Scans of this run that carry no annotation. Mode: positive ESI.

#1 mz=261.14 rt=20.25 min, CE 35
{"mass": [85.990,129.961,148.014,215.103,225.983,243.120,244.200,252.099], "relInt": [94,22,999,44,38,559,187,32]}

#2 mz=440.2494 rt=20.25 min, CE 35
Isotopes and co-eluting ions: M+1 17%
{"mass": [147.032,197.052,227.058,244.132,294.207,341.237,421.661,422.385,423.369], "relInt": [48,92,33,630,40,999,30,75,38]}

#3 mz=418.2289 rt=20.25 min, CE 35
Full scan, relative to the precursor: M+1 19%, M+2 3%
{"mass": [230.050,231.167,248.133,299.149,300.124,383.322,400.242,401.229,402.225], "relInt": [43,28,82,186,89,32,999,519,25]}

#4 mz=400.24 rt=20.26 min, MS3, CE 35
{"mass": [171.124,185.992,212.110,213.134,226.090,230.138,270.212,271.304,272.281,281.154,287.142,299.119,339.264,356.273,365.280,382.324,383.329], "relInt": [20,21,267,397,27,365,46,21,20,21,257,303,79,20,68,393,999]}

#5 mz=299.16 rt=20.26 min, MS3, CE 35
{"mass": [85.856,100.981,128.943,143.222,171.105,186.299,188.268,254.203,271.074,281.088,282.279], "relInt": [108,999,242,56,741,47,75,21,475,37,624]}

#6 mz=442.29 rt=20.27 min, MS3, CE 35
{"mass": [196.858,209.167,237.101,238.080,246.189,266.026,284.150,299.184,313.431,341.252,343.267,352.942,371.369,380.396,398.346,414.193,424.339,425.360], "relInt": [72,55,39,33,281,72,40,74,66,188,110,46,64,111,999,44,512,41]}

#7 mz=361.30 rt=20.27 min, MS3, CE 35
{"mass": [157.020,185.018,224.181,242.121,246.186,259.845,264.133,274.197,299.170,325.158,343.194], "relInt": [62,321,81,281,99,32,21,244,200,80,999]}

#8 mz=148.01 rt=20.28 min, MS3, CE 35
{"mass": [83.961,102.000,129.998], "relInt": [20,159,999]}

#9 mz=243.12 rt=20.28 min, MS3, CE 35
{"mass": [82.969,84.168,85.873,129.087,181.017,196.439,197.108,215.072,224.974,226.018], "relInt": [35,23,78,28,35,139,999,403,309,278]}

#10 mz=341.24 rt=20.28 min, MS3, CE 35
{"mass": [125.983,130.042,147.049,194.985,213.045,226.996,244.113,306.513,324.287], "relInt": [36,44,110,76,35,22,999,28,319]}

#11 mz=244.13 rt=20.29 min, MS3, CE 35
{"mass": [129.124,129.975,147.045,209.101,226.005,227.179], "relInt": [25,44,996,23,73,999]}

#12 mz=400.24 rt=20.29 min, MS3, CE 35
{"mass": [171.020,212.122,213.072,226.056,230.142,270.095,287.100,299.196,338.730,339.351,356.321,365.348,382.420,383.337], "relInt": [27,231,419,41,417,59,253,306,21,85,22,115,372,999]}

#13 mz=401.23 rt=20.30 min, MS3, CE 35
{"mass": [171.053,212.167,213.146,214.168,230.090,231.060,269.832,271.043,272.243,287.217,288.238,298.380,299.282,300.231,312.267,366.389,383.254,384.225], "relInt": [39,93,270,200,155,296,26,39,25,52,249,24,60,203,24,54,356,999]}

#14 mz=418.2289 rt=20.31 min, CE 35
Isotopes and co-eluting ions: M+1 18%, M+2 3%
{"mass": [230.160,231.152,248.116,299.146,300.246,383.304,400.259,401.258], "relInt": [44,27,75,192,76,32,999,501]}

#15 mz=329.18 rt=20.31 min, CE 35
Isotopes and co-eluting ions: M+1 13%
{"mass": [116.023,197.186,214.054,312.249,320.134], "relInt": [26,32,999,166,26]}

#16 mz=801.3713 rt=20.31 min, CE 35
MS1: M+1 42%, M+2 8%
{"mass": [442.307,570.374,571.421,588.454,637.251,638.347,655.388,765.294,766.373,767.305,783.408,784.410], "relInt": [62,29,23,999,52,61,356,24,32,22,93,101]}

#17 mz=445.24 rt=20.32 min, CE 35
{"mass": [132.958,184.878,200.189,203.126,204.141,211.139,242.055,261.187,268.148,285.231,313.151,332.284,400.329,410.275,426.383,427.271,428.197,435.743], "relInt": [32,22,37,74,26,34,166,131,31,450,999,29,24,81,189,318,298,34]}

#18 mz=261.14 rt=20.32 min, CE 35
{"mass": [86.001,129.963,147.943,215.166,226.013,243.118,244.184,251.910], "relInt": [80,48,999,57,55,635,216,39]}

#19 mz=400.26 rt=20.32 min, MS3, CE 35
{"mass": [171.040,212.103,213.075,226.126,230.078,270.167,271.381,287.230,299.139,339.336,356.313,365.188,382.428,383.322], "relInt": [30,284,331,29,413,76,27,220,288,95,22,69,422,999]}

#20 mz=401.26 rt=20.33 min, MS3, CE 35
{"mass": [171.063,212.034,213.012,214.184,230.069,231.128,271.396,272.102,287.132,288.176,299.129,300.177,340.268,366.284,383.262,384.179], "relInt": [38,101,342,169,185,243,34,21,61,249,43,211,63,71,354,999]}

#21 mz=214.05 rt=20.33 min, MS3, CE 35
{"mass": [71.986,168.901,181.932,185.995,196.449,197.090], "relInt": [999,41,26,175,97,928]}

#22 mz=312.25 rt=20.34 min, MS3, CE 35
{"mass": [265.896,266.982,284.121,293.957,295.141], "relInt": [41,70,291,108,999]}

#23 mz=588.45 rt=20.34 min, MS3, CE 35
{"mass": [180.805,216.077,227.082,275.151,331.379,344.321,345.180,355.169,362.238,373.334,407.199,424.204,425.389,442.308,552.350,553.521,570.334,571.366], "relInt": [47,68,45,102,43,60,72,43,387,60,43,183,61,999,90,85,485,197]}

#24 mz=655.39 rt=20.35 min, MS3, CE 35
{"mass": [341.485,399.383,411.231,424.113,442.253,509.388,513.271,527.361,539.300,541.493,556.208,592.382,603.402,620.313,621.229,627.529,637.416,638.400], "relInt": [122,37,81,40,432,57,61,88,116,44,77,40,92,191,215,78,283,999]}

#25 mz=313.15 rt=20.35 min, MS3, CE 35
{"mass": [200.049,211.121,242.090,268.166,285.136], "relInt": [72,20,126,87,999]}

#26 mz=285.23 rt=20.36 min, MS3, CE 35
{"mass": [172.123,183.248,197.046,211.081,214.309,268.096], "relInt": [43,66,154,999,29,472]}

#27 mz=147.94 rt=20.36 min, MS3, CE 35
{"mass": [101.968,129.939], "relInt": [137,999]}

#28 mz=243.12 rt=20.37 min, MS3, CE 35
{"mass": [82.959,85.967,94.797,127.939,129.040,130.097,132.055,167.056,196.136,197.123,215.100,225.031,226.068], "relInt": [71,155,34,38,60,22,36,27,39,999,480,591,692]}

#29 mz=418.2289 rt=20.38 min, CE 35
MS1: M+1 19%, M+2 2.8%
{"mass": [230.131,248.091,299.199,300.189,383.298,400.282,401.274], "relInt": [32,63,186,30,24,999,237]}

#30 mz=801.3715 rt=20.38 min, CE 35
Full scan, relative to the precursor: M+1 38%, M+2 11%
{"mass": [442.221,570.345,588.362,637.284,638.317,655.297,766.358,783.339,784.356], "relInt": [44,33,999,51,83,247,22,108,117]}

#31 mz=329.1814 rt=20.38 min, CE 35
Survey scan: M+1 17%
{"mass": [116.030,197.056,214.079,312.243,320.367], "relInt": [24,57,999,154,21]}

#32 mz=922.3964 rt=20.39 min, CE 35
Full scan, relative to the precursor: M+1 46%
{"mass": [376.402,418.320,503.475,504.682,549.505,573.752,606.165,646.896,678.109,768.357,775.455,790.479,805.486,885.342,894.904,903.618,904.433,905.434], "relInt": [158,669,156,160,170,260,149,176,200,127,361,134,132,184,165,331,999,301]}

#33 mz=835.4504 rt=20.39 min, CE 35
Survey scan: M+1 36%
{"mass": [299.109,400.331,418.223,817.441], "relInt": [42,162,999,30]}

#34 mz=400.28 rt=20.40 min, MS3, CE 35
{"mass": [171.082,212.100,213.031,230.124,270.120,271.003,287.203,299.141,339.276,365.137,382.445,383.232], "relInt": [24,252,460,454,53,26,286,269,81,76,376,999]}

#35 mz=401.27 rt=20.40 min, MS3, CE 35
{"mass": [186.108,212.070,213.132,214.102,230.189,231.185,271.246,272.139,287.411,288.209,299.136,300.176,340.258,355.765,357.101,366.288,383.324,384.283], "relInt": [23,110,378,234,180,316,33,23,127,205,95,230,89,37,24,50,479,999]}

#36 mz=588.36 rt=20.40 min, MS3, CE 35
{"mass": [199.013,216.103,227.116,258.197,327.158,344.092,345.263,362.227,373.268,414.262,424.242,425.112,442.298,501.316,552.354,553.355,570.365,571.382], "relInt": [37,66,41,50,49,67,126,264,45,55,233,39,999,66,95,93,404,369]}

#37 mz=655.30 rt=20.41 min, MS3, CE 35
{"mass": [227.146,411.218,424.053,429.168,440.202,442.303,482.225,527.323,541.452,556.436,592.898,603.434,619.740,620.375,621.364,627.405,637.455,638.342], "relInt": [23,27,40,47,30,324,24,49,103,81,35,41,30,173,140,62,389,999]}

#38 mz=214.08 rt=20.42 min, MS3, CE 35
{"mass": [71.967,169.219,186.076,196.898], "relInt": [999,27,217,862]}

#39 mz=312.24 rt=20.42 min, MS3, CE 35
{"mass": [169.268,212.900,241.123,266.039,267.024,284.253,294.159,295.091], "relInt": [41,20,48,74,116,722,196,999]}

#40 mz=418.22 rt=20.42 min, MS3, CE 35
{"mass": [230.364,248.170,299.151,400.156,401.079], "relInt": [27,77,270,999,61]}

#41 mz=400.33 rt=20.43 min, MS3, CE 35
{"mass": [188.045,212.131,213.221,226.194,230.180,270.033,272.488,287.147,299.261,300.227,339.237,356.267,365.088,382.528,383.287], "relInt": [43,120,334,62,511,67,58,362,213,64,120,29,26,282,999]}

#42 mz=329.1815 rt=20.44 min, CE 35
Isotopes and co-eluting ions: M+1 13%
{"mass": [115.943,197.049,214.029,312.241,320.086], "relInt": [20,42,999,142,24]}

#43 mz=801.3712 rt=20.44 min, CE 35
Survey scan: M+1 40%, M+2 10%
{"mass": [362.242,442.237,527.262,570.308,571.393,588.322,620.332,637.289,638.293,655.331,766.314,783.377,784.428], "relInt": [21,38,21,48,21,999,34,73,98,358,31,131,92]}

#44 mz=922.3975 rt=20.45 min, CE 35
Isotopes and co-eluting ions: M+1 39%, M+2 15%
{"mass": [319.163,418.148,468.480,476.379,482.733,551.903,558.380,564.224,567.609,635.228,724.319,746.522,759.853,802.305,807.334,885.471,886.994,903.515], "relInt": [93,999,178,219,173,127,184,95,244,282,117,341,278,206,135,126,566,244]}

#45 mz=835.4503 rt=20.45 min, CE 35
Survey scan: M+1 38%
{"mass": [287.214,299.169,383.259,400.217,418.289,817.235], "relInt": [22,66,21,215,999,46]}

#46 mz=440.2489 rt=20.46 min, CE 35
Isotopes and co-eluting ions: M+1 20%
{"mass": [146.881,197.046,215.094,227.166,244.109,294.117,341.283,348.392,381.423,383.320,422.426,423.339,430.902], "relInt": [27,94,41,29,709,43,999,23,21,37,76,65,30]}

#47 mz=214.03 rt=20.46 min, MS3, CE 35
{"mass": [71.889,169.114,186.161,197.105], "relInt": [999,36,136,656]}

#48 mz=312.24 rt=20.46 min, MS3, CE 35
{"mass": [116.048,213.225,241.055,266.406,267.296,284.194,294.077,295.108], "relInt": [46,23,44,88,42,488,129,999]}

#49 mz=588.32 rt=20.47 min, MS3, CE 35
{"mass": [226.997,257.028,338.170,345.238,362.244,373.321,412.397,414.152,424.286,425.212,442.193,459.267,501.371,552.369,553.399,554.301,570.382,571.414], "relInt": [82,47,54,96,297,51,48,50,280,72,999,40,98,94,83,59,406,231]}

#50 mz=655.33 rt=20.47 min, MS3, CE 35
{"mass": [341.399,342.378,411.437,424.355,425.622,442.267,444.012,523.456,539.369,541.292,556.161,593.171,619.084,620.262,621.337,627.404,637.465,638.402], "relInt": [24,21,37,47,29,231,21,24,22,34,55,24,22,102,81,52,224,999]}

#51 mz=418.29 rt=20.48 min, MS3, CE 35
{"mass": [230.024,231.034,247.940,299.069,383.275,400.215,401.205], "relInt": [40,23,55,143,44,999,78]}

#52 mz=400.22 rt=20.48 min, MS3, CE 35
{"mass": [212.001,212.972,230.089,270.067,287.300,299.384,339.585,383.030], "relInt": [527,362,340,172,260,81,283,999]}

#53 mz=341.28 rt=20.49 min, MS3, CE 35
{"mass": [125.976,130.014,146.979,195.079,244.171,306.190,324.311], "relInt": [21,72,107,77,999,61,317]}

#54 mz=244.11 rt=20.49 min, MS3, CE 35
{"mass": [129.944,146.945,226.174,227.103], "relInt": [101,999,159,994]}

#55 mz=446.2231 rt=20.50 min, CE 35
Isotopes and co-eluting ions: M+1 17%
{"mass": [204.918,208.042,217.075,225.114,242.109,261.175,285.220,299.249,313.146,314.233,333.229,357.276,371.212,410.377,411.339,427.521,428.248,429.313], "relInt": [21,34,24,201,999,38,98,89,291,60,53,27,267,44,157,186,482,171]}

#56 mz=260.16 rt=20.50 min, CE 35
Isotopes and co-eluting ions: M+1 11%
{"mass": [143.086,146.973,242.146,243.087], "relInt": [20,20,999,817]}

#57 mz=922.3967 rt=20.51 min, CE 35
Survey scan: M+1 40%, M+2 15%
{"mass": [334.296,400.416,418.237,499.393,735.359,737.532,770.526,772.586,833.185,834.153,887.520,904.580], "relInt": [898,288,618,930,880,593,160,773,999,394,698,232]}

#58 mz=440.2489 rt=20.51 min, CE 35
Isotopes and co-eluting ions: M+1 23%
{"mass": [147.123,169.007,197.055,215.151,227.075,244.115,294.238,337.796,341.244,348.123,381.228,383.216,422.081,423.144,423.817,430.512], "relInt": [40,26,106,31,31,715,49,20,999,40,53,34,72,96,32,23]}

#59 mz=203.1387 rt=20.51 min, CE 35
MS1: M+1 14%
{"mass": [85.980,132.136,157.052,184.973], "relInt": [999,49,73,123]}

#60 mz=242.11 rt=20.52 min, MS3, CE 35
{"mass": [86.023,131.042,185.131,197.037,214.148,224.023,225.102], "relInt": [288,88,32,37,51,27,999]}

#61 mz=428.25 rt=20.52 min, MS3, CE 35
{"mass": [224.183,225.111,242.168,282.027,297.031,315.089,343.319,357.113,365.404,393.223,400.188,410.345,411.260], "relInt": [98,21,87,21,27,24,82,31,26,21,110,139,999]}

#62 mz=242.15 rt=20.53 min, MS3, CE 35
{"mass": [83.007,128.990,196.112,224.092], "relInt": [93,69,999,46]}

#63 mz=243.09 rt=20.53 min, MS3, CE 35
{"mass": [131.997,196.079,197.067,224.990], "relInt": [134,180,999,733]}

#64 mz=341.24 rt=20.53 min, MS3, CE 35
{"mass": [126.176,130.010,146.963,195.013,213.272,244.106,305.261,306.191,324.193], "relInt": [25,91,141,93,27,999,46,75,400]}

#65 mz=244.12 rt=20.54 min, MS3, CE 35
{"mass": [69.834,129.307,129.998,146.949,226.093,227.131], "relInt": [23,43,113,999,103,815]}

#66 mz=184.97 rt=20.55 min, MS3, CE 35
{"mass": [52.566,70.100,157.061], "relInt": [78,33,999]}

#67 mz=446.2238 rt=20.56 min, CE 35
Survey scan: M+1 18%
{"mass": [186.977,205.058,208.070,225.156,234.139,242.150,285.251,299.101,313.173,314.154,333.292,343.244,371.206,410.223,411.314,428.265,429.290,436.352], "relInt": [29,29,43,216,32,999,45,89,146,30,33,28,226,38,111,413,200,44]}

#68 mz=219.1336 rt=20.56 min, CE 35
{"mass": [132.008,173.020,201.104], "relInt": [391,701,999]}

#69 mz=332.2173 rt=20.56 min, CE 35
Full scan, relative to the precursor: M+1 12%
{"mass": [185.038,199.032,213.134,227.119,243.125,314.169,322.715], "relInt": [84,30,999,30,48,714,31]}

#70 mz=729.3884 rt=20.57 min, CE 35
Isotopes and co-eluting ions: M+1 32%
{"mass": [439.309,457.377,465.387,466.353,483.348,484.365,501.376,650.589,685.411,693.530,694.528,710.950,711.608,712.445], "relInt": [35,97,24,35,176,52,999,31,137,22,24,22,115,53]}

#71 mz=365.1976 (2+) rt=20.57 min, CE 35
{"mass": [183.054,201.114,229.029,242.185,251.184,272.182,329.222,347.506,356.327,357.315,358.338,373.321,440.192,458.302,483.447,501.382,502.357,616.432], "relInt": [40,72,290,88,110,109,27,149,999,54,25,123,41,45,43,941,47,191]}

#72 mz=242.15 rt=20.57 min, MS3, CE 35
{"mass": [86.021,131.020,199.306,213.940,225.079], "relInt": [262,167,21,67,999]}

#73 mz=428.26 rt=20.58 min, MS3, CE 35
{"mass": [224.227,230.077,242.072,343.102,383.254,400.269,410.189,411.311], "relInt": [95,20,31,123,31,30,55,999]}

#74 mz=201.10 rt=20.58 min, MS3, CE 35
{"mass": [155.062,172.034,173.009,182.975], "relInt": [73,31,999,21]}

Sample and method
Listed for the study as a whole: food metagenome, blank sample
Acquired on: LTQ-FT (Thermo Fisher Scientific)
This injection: organism: food metagenome; food: Natto
Study: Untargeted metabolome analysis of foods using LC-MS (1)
